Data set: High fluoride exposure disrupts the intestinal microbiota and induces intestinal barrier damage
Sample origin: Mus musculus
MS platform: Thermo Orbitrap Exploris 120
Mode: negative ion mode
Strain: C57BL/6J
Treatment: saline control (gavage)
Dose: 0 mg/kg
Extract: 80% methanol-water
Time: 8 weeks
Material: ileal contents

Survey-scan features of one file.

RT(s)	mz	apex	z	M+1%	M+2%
2	88.9879	2.3e6	-	-	-
3	112.9854	5.3e5	-	-	-
8	88.9879	2.0e6	-	-	-
11	88.9879	1.7e6	-	-	-
13	146.9383	1.8e6	-	-	-
13	75.0086	1.5e6	-	-	-
13	88.9879	1.9e6	-	-	-
14	88.9879	1.9e6	-	-	-
14	112.9854	5.4e5	-	-	-
16	88.9879	1.9e6	-	-	-
17	146.9383	1.8e6	-	-	-
18	146.9383	1.9e6	-	-	-
21	88.9879	1.9e6	-	-	-
24	88.9879	1.6e6	-	-	-
25	112.9854	5.2e5	-	-	-
25	146.9383	1.8e6	-	-	-
27	88.9879	1.2e6	-	-	-
29	146.9383	1.9e6	-	-	-
30	148.9494	1.1e6	-	-	-
30	275.9054	8.6e5	-	-	-
30	294.8793	5.7e5	-	-	-
30	150.9467	4.5e5	-	-	-
30	304.9079	3.4e6	1	17	16
30	418.8899	1.9e6	1	36	-
30	389.8854	5.6e5	-	-	-
30	376.9093	1.2e6	-	-	-
30	88.9878	1.1e6	-	-	-
30	377.9105	5.1e5	-	-	-
30	290.9494	4.5e5	-	-	-
31	289.9486	1.3e6	-	-	-
31	378.9067	8.4e5	1	40	-
31	490.8907	4.4e5	-	-	-
31	732.8791	1.7e6	-	-	-
31	729.8796	3.2e6	2	66	-
31	672.8890	2.1e6	2	95	-
31	845.8590	1.7e6	1	62	-
31	558.9093	1.6e6	2	35	-
31	702.8834	1.5e6	1	65	44
31	672.3891	1.1e6	-	-	-
31	732.3806	1.0e6	-	-	-
31	901.8495	9.0e5	2	92	-
31	772.8708	8.3e5	2	106	-
31	815.8642	7.7e5	2	55	-
31	760.8733	7.7e5	1	40	-
31	887.8493	7.6e5	2	71	-
31	540.8980	7.2e5	-	-	-
31	910.8374	6.5e5	2	80	-
31	758.8739	6.4e5	2	79	-
31	542.8967	6.4e5	-	-	-
31	675.3911	6.3e5	-	-	-
31	617.3997	6.3e5	-	-	-
31	715.8819	5.9e5	2	113	-
31	736.8693	5.3e5	-	-	-
31	615.3992	5.2e5	-	-	-
31	957.8395	4.9e5	2	109	-
31	674.8896	1.7e6	1	54	22
31	787.8696	1.7e6	2	65	-
31	701.8856	1.4e6	-	-	-
31	958.8386	1.3e6	1	79	55
31	559.9103	1.1e6	-	-	-
31	700.8843	1.1e6	-	-	-
31	817.8641	9.3e5	1	46	-
31	729.3801	9.0e5	-	-	-
31	816.8640	8.7e5	-	-	-
31	602.4016	8.4e5	-	-	-
31	545.4114	8.2e5	1	53	-
31	829.8612	7.3e5	2	90	-
31	748.8531	6.9e5	1	60	-
31	601.9016	6.7e5	-	-	-
31	831.8507	5.9e5	2	101	-
31	900.8490	5.5e5	-	-	-
31	786.3696	5.1e5	-	-	-
31	702.3833	4.9e5	-	-	-
31	855.8468	4.6e5	-	-	-
32	615.8998	3.4e6	-	-	-
32	731.8790	3.0e6	-	-	-
32	728.8790	2.5e6	-	-	-
32	588.4041	1.4e6	1	51	-
32	603.8796	1.3e6	-	-	-
32	843.8599	1.3e6	2	71	-
32	560.9088	1.2e6	1	48	-
32	786.8693	1.2e6	2	82	-
32	659.3914	9.1e5	2	75	-
32	596.3931	8.7e5	2	68	-
32	644.8941	8.5e5	2	73	-
32	737.3689	8.2e5	2	145	-
32	845.3604	7.8e5	-	-	-
32	420.8870	7.6e5	1	37	50
32	733.8789	7.4e5	-	-	-
32	846.3577	7.2e5	2	142	-
32	959.3387	7.2e5	2	142	-
32	842.8599	7.2e5	2	73	-
32	965.8284	6.7e5	2	76	-
32	930.8428	6.2e5	1	84	75
32	671.8885	5.9e5	-	-	-
32	587.4047	5.8e5	-	-	-
32	908.8391	5.7e5	2	139	-
32	916.8288	5.4e5	2	81	-
32	780.8595	5.2e5	2	141	-
32	840.8502	5.2e5	-	-	-
